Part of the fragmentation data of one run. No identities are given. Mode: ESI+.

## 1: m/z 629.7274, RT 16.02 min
#M/Z	Abundance [%]
293.132	100
294.178	11
319.157	36
320.206	4
321.223	15
337.161	6
349.178	25
350.227	5
375.172	13
376.157	4
593.373	5

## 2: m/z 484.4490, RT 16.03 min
#M/Z	Abundance [%]
142.089	33
143.114	5
174.061	100
175.070	12
283.192	5
311.261	48
312.288	12
344.231	5
356.158	8
357.225	5
384.274	32
385.296	8
411.223	5
465.158	4

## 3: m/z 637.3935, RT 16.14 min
#M/Z	Abundance [%]
297.141	9
313.248	24
314.261	5
339.273	100
340.296	25
355.215	20
356.122	5
372.719	4
413.180	5
504.264	25
504.801	23
505.249	15
505.819	6
517.304	7
517.776	5
518.265	9
519.371	8
537.272	4
577.351	48
578.378	16
579.320	4
603.218	5
603.422	5
603.615	4

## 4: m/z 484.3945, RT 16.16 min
#M/Z	Abundance [%]
142.071	43
169.989	12
174.071	100
175.110	15
202.060	19
220.895	13
230.738	11
244.080	20
255.119	21
272.246	21
283.133	69
284.214	34
311.191	61
312.222	17
313.141	12
345.215	12
355.203	15
366.134	12
384.343	68
424.075	15
439.226	16
447.282	13
449.277	15
465.280	29
466.262	44
467.132	24
467.326	12
468.486	26

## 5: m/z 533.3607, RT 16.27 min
#M/Z	Abundance [%]
195.020	100
196.037	9
251.042	52
323.229	10
339.286	19
340.210	4
341.147	5
349.058	5
349.237	6
361.186	19
395.366	6
491.242	5
493.344	10
494.294	5
500.099	6
511.241	5
514.346	8
515.151	6
515.391	6
516.506	5
531.280	55

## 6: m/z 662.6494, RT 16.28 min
#M/Z	Abundance [%]
218.035	11
336.090	78
337.099	12
354.108	10
449.182	27
495.163	7
549.211	100
550.217	22
551.244	12
607.262	9

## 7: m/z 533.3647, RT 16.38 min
#M/Z	Abundance [%]
195.002	100
195.979	16
197.044	5
219.106	5
240.240	5
251.026	80
251.991	15
286.928	5
323.391	7
339.226	19
340.308	8
348.147	4
349.106	15
361.132	13
367.022	8
402.929	5
421.207	5
423.083	5
459.364	5
494.309	5
514.293	9
514.531	5
515.377	4
516.299	7
517.235	8
531.291	78

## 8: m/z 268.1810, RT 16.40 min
#M/Z	Abundance [%]
109.111	13
128.018	4
135.034	4
154.973	61
156.047	9
174.823	10
182.173	8
185.147	5
210.982	100
212.158	7
245.740	5
249.013	15

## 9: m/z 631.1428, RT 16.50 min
#M/Z	Abundance [%]
291.132	27
292.118	6
293.089	100
294.157	15
295.252	7
301.167	6
317.138	15
318.206	9
319.147	35
321.156	13
339.225	9
349.151	46
350.118	8
373.209	9
375.203	55
376.239	8
397.272	4
592.241	5
613.362	5
614.204	5

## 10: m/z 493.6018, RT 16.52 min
#M/Z	Abundance [%]
269.057	12
381.218	100
382.155	18

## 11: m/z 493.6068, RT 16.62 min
#M/Z	Abundance [%]
269.081	14
381.200	100
382.184	19
383.265	5

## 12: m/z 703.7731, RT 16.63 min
#M/Z	Abundance [%]
258.084	5
262.960	24
263.075	8
285.074	5
285.897	8
306.085	10
336.116	10
418.054	5
419.149	67
420.179	12
436.209	6
446.055	7
459.084	17
467.209	5
472.150	4
478.154	11
503.184	7
525.097	5
553.803	7
569.329	100
570.318	39
623.272	5
676.960	6
679.898	9
684.397	4
685.372	12
702.248	4

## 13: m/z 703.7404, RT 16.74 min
#M/Z	Abundance [%]
234.991	12
313.163	24
339.244	64
340.291	12
350.161	71
419.103	57
420.037	16
477.288	13
561.085	15
565.894	14
569.235	100
570.285	28
577.261	56
578.343	13
589.382	12
613.349	11
635.476	16
642.065	13
645.214	15
656.281	31
657.151	11
659.410	14
667.411	23
684.808	11
686.268	28
686.472	14
696.429	11
701.386	22

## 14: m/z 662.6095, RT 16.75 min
#M/Z	Abundance [%]
218.022	11
236.097	6
336.105	92
337.115	17
338.207	4
354.045	9
449.172	29
450.177	8
549.227	100
550.184	26
551.259	9

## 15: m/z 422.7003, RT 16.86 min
#M/Z	Abundance [%]
134.038	11
148.064	14
322.164	4
336.228	100
337.212	33
338.208	6
350.222	15
351.185	6

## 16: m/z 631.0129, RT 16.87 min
#M/Z	Abundance [%]
293.089	100
294.144	11
295.094	6
317.148	32
318.200	6
319.152	14
321.179	58
322.166	7
349.229	15
373.146	17
374.125	5
375.140	8
377.209	14

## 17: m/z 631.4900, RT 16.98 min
#M/Z	Abundance [%]
293.143	100
294.127	19
317.194	4
319.165	4
321.183	12
339.233	6
349.182	17
373.179	5
377.139	4

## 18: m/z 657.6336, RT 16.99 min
#M/Z	Abundance [%]
319.166	50
320.243	4
321.168	100
322.199	11
337.204	4
375.141	9
377.211	18
640.235	17
641.178	8

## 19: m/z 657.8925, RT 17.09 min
#M/Z	Abundance [%]
319.149	28
321.160	100
322.194	13
337.178	9
375.213	11
377.201	17
640.278	5

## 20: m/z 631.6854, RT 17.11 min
#M/Z	Abundance [%]
293.099	20
294.149	5
319.173	100
320.075	18
321.183	10
336.149	12
375.204	91
376.158	11
421.205	5
504.772	4
586.324	30
587.272	9

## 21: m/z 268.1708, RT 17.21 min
#M/Z	Abundance [%]
100.096	21
112.000	7
128.003	9
133.116	5
135.951	8
154.926	90
168.053	8
174.817	18
176.792	5
179.928	5
181.074	8
182.135	7
195.039	9
207.928	8
209.057	16
211.062	100
212.118	7
215.274	7
223.077	4
224.252	6
226.189	8
249.991	5
253.928	5

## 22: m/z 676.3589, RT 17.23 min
#M/Z	Abundance [%]
218.078	10
232.112	9
336.138	82
337.155	21
350.132	52
351.147	11
354.107	10
449.215	12
463.161	29
464.234	5
549.212	38
550.226	12
563.230	100
564.188	23
565.214	6

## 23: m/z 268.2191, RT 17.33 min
#M/Z	Abundance [%]
105.004	4
124.085	4
126.897	5
154.127	7
154.893	55
172.866	6
174.886	23
180.991	4
196.897	4
203.053	5
210.989	100
211.958	9
226.259	15
238.116	5
244.835	8
247.961	5

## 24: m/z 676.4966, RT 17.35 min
#M/Z	Abundance [%]
218.048	11
219.055	4
232.039	7
336.115	83
337.092	17
350.095	45
351.139	7
354.093	7
368.124	5
369.180	5
449.201	9
463.187	28
549.169	44
550.255	14
551.174	4
563.229	100
564.257	36
565.236	6

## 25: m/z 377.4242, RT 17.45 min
#M/Z	Abundance [%]
157.056	5
169.071	4
183.085	12
185.045	4
195.040	8
197.092	5
199.085	8
213.068	10
223.042	4
225.092	4
227.110	10
239.102	5
251.096	41
252.148	12
253.163	27
265.154	6
269.156	12
279.102	7
283.193	18
293.120	100
294.159	30
295.149	4
297.091	13
298.199	6
307.156	25
311.165	5
321.141	5
335.233	7

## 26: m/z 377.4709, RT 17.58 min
#M/Z	Abundance [%]
155.025	6
183.081	17
185.099	11
194.989	10
197.013	9
209.063	7
211.110	8
213.027	8
223.110	6
225.108	9
227.112	9
251.103	37
252.193	12
253.162	18
265.066	8
269.094	12
279.164	10
283.101	23
284.196	7
293.156	100
294.157	28
297.244	14
307.170	24
308.215	8
308.736	7
309.198	6
311.058	9
321.193	10

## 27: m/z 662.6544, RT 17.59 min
#M/Z	Abundance [%]
218.035	12
236.064	5
336.116	84
337.059	12
354.099	8
449.183	22
450.227	7
495.180	6
549.219	100
550.232	26
551.274	18
607.282	11

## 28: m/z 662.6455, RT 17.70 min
#M/Z	Abundance [%]
218.058	10
336.089	92
337.133	16
354.072	9
449.204	32
450.192	6
467.226	4
495.172	8
549.213	100
550.208	26
551.285	27
552.278	6
607.261	18

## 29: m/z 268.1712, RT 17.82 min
#M/Z	Abundance [%]
106.928	6
109.071	5
123.149	13
132.897	6
133.854	9
148.084	10
154.981	100
171.022	16
174.888	52
175.847	7
176.857	15
183.053	9
194.840	8
195.036	11
201.079	9
207.240	7
210.021	5
210.995	100
212.050	8
212.928	10
217.053	9
243.991	28
249.128	9
249.804	7
250.273	14
253.856	5
263.822	8
265.787	8

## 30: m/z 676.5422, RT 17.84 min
#M/Z	Abundance [%]
218.011	11
232.070	9
336.101	74
337.094	23
350.137	38
351.101	7
354.087	7
368.171	5
449.154	10
463.189	22
464.184	8
549.177	43
550.206	10
563.230	100
564.213	25

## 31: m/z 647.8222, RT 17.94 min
#M/Z	Abundance [%]
235.039	8
311.074	6
329.154	18
334.985	4
337.135	12
339.191	29
341.106	4
347.076	8
385.175	32
386.085	6
423.223	4
441.222	79
442.281	16
523.100	5
563.201	6
577.161	10
577.379	4
578.182	4
581.281	4
591.322	24
592.267	16
601.438	100
602.463	52
603.493	11

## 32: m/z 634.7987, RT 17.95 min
#M/Z	Abundance [%]
313.172	16
335.046	7
337.284	20
339.222	19
340.232	5
341.203	4
365.222	4
413.248	5
481.141	5
503.269	5
521.210	5
523.216	4
527.189	5
551.182	5
563.251	8
565.256	5
575.435	100
576.434	52
577.234	10
577.471	7
579.223	4
601.430	94
602.453	48
603.458	9
615.375	5
617.370	5
621.412	5

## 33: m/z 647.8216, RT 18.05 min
#M/Z	Abundance [%]
189.127	8
234.959	14
273.035	5
291.057	17
311.130	6
329.114	19
335.092	15
337.085	11
337.269	6
339.280	21
347.122	17
365.098	6
385.149	34
386.162	15
393.317	5
441.241	100
442.216	38
443.205	12
479.170	5
481.100	5
535.240	10
563.262	6
577.220	7
591.308	44
592.291	24
601.458	81
602.391	43
603.467	9

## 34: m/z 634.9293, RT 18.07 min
#M/Z	Abundance [%]
261.141	5
281.033	4
313.214	14
314.290	5
335.208	5
337.280	15
338.217	4
339.119	21
341.100	7
413.170	5
503.240	7
523.229	6
575.448	100
576.360	47
577.503	11
579.233	5
601.443	78
602.464	42
603.406	10
615.354	5
617.303	5
633.323	5

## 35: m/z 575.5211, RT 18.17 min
#M/Z	Abundance [%]
163.039	7
175.080	7
213.047	11
234.981	8
239.090	25
245.147	18
263.180	39
264.228	11
266.147	8
273.174	14
301.138	16
313.205	100
314.114	16
319.181	43
320.219	11
327.022	7
335.130	30
335.973	19
338.993	9
340.170	10
501.417	11
506.459	8
507.285	10
550.959	8
552.957	11
553.960	13
554.507	7
558.406	13

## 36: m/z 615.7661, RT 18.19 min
#M/Z	Abundance [%]
178.997	28
221.048	18
223.088	40
235.087	18
237.079	18
263.119	26
277.244	14
312.178	14
329.022	13
333.207	51
334.219	30
335.102	27
359.147	18
525.518	14
533.362	26
568.096	28
570.184	17
573.524	13
575.388	32
597.338	34
598.333	18
599.379	100
601.404	22
603.156	13
606.211	19
606.609	25
607.090	24
614.126	20

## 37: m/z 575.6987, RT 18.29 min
#M/Z	Abundance [%]
163.065	8
175.100	9
177.216	11
185.036	10
213.144	9
235.138	18
239.180	23
253.084	8
263.138	44
301.103	14
302.272	8
313.245	100
314.283	27
319.208	87
320.186	20
335.068	26
340.132	8
453.258	15
483.503	12
500.062	8
501.430	14
519.505	11
527.369	8
534.031	13
546.742	9
554.865	8
557.414	9
564.585	12

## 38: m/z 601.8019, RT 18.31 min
#M/Z	Abundance [%]
245.189	23
247.110	23
263.137	35
265.166	49
319.254	40
331.189	21
335.142	54
339.290	33
379.254	18
383.272	23
398.328	19
415.418	26
433.417	19
447.381	30
509.411	55
511.428	17
527.415	100
528.413	62
533.410	19
534.514	22
543.394	20
545.435	76
546.384	44
582.419	16
584.451	18
590.423	27
592.326	22
592.969	28

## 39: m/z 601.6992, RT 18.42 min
#M/Z	Abundance [%]
191.139	11
203.133	16
245.153	17
247.175	20
263.169	28
265.194	34
319.181	18
320.171	12
335.102	31
339.059	15
339.326	21
391.291	11
433.445	11
454.991	12
490.328	12
491.376	12
499.271	11
509.388	32
510.413	12
518.316	11
527.475	64
528.470	28
545.468	100
547.709	12
555.007	15
558.167	13
579.462	12
583.311	11

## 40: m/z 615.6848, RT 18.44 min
#M/Z	Abundance [%]
209.096	30
223.089	21
231.072	17
237.158	19
240.807	16
277.226	29
278.133	24
320.127	15
333.227	75
334.325	15
335.118	36
359.063	15
443.327	21
481.264	18
525.310	28
525.523	16
550.878	28
557.553	23
562.710	20
568.205	21
584.544	16
585.587	14
586.441	20
587.391	16
590.515	15
597.244	32
599.417	100
606.384	56

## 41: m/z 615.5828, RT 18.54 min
#M/Z	Abundance [%]
223.064	18
332.201	15
333.131	37
335.066	36
379.149	21
431.250	22
503.374	14
543.693	14
552.677	15
553.665	100
554.686	29
561.148	19
567.760	18
568.558	39
569.636	16
570.866	20
574.247	25
575.465	15
577.110	23
590.955	21
593.072	22
593.515	21
596.983	16
598.358	23
599.028	22
599.409	32
605.273	16
607.901	23

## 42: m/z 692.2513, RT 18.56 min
#M/Z	Abundance [%]
267.005	5
310.094	15
332.131	6
334.095	97
335.119	33
336.100	15
337.066	4
350.108	10
354.121	6
378.110	22
406.267	5
408.087	15
430.115	33
431.121	12
563.258	20
578.221	5
644.353	13
645.169	5
646.316	100
647.349	43
673.340	4
690.327	17

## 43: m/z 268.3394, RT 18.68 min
#M/Z	Abundance [%]
110.046	25
148.962	28
183.996	22
193.053	21
211.073	54
224.897	21
225.835	27
247.924	29
249.013	35
250.118	63
250.940	46
265.866	28
266.828	100

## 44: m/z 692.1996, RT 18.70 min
#M/Z	Abundance [%]
310.138	10
331.995	5
333.084	5
334.094	100
335.063	32
336.112	18
350.156	16
378.082	15
390.061	5
402.489	7
408.116	26
409.087	6
430.172	31
431.095	9
463.144	6
549.410	5
563.192	20
564.172	12
577.228	16
579.182	5
592.877	5
632.498	6
644.436	11
646.295	82
646.868	5
647.299	41
674.480	5
690.294	29

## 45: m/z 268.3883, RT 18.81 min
#M/Z	Abundance [%]
112.121	42
140.149	45
154.976	100
210.879	63
233.058	52
234.899	64
250.117	56
251.200	43

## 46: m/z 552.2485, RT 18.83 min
#M/Z	Abundance [%]
359.850	14
361.856	100
362.837	18
453.193	9
490.397	13
490.660	11
490.963	8
491.305	7
492.179	14
492.659	17
493.113	11
493.445	10
494.179	11
494.770	6
495.100	9
496.508	6
496.992	10
512.356	6
520.575	10
521.317	10
522.735	11
523.280	20
523.657	7
524.115	7
527.342	8
531.981	8
532.799	8
550.622	7

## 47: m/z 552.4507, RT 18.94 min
#M/Z	Abundance [%]
270.302	7
359.858	25
361.818	100
362.798	18
453.176	10
489.239	9
490.137	9
490.488	9
490.693	8
490.954	12
491.263	15
491.586	18
491.965	28
492.238	11
492.556	18
493.129	25
493.595	7
494.301	10
495.110	8
500.172	9
506.517	8
521.675	10
522.294	7
522.661	20
523.320	22
523.700	18
533.475	7
538.718	7

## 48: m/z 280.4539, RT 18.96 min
#M/Z	Abundance [%]
108.908	7
112.130	7
113.093	9
123.120	13
126.089	9
127.115	7
138.065	13
150.989	7
152.919	13
180.000	100
182.061	19
207.769	10
227.062	7
243.150	8
248.990	7
252.204	14
255.857	16
257.788	9
258.919	8
259.800	7
260.771	19
261.238	8
263.209	10
275.887	21
276.216	7
276.854	62
277.988	7
278.725	38

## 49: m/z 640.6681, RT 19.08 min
#M/Z	Abundance [%]
186.003	12
196.068	100
197.147	4
214.053	58
314.064	5
399.021	4
427.224	28
428.241	7
445.134	7
527.255	31
528.194	13
529.333	7
612.245	12
613.266	7

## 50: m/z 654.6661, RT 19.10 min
#M/Z	Abundance [%]
196.104	72
210.101	100
211.084	13
214.076	33
216.049	4
228.104	26
282.897	6
427.155	12
441.153	18
527.215	13
541.251	47
616.337	4
626.302	26
627.314	7
635.366	5
636.116	7
640.314	5

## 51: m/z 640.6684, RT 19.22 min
#M/Z	Abundance [%]
186.078	6
196.038	100
197.076	16
214.045	56
215.036	7
314.129	7
427.234	29
428.198	6
499.224	5
527.154	32
528.177	5
612.311	14
613.271	7
614.331	4

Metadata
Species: Fungi
Mass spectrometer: amaZon X
Preparation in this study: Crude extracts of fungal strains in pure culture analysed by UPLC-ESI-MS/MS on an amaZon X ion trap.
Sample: method: UPLC-ESI-MS/MS, amaZon X; material: crude extract of pure fungal culture; setting: root endosphere isolate
Study: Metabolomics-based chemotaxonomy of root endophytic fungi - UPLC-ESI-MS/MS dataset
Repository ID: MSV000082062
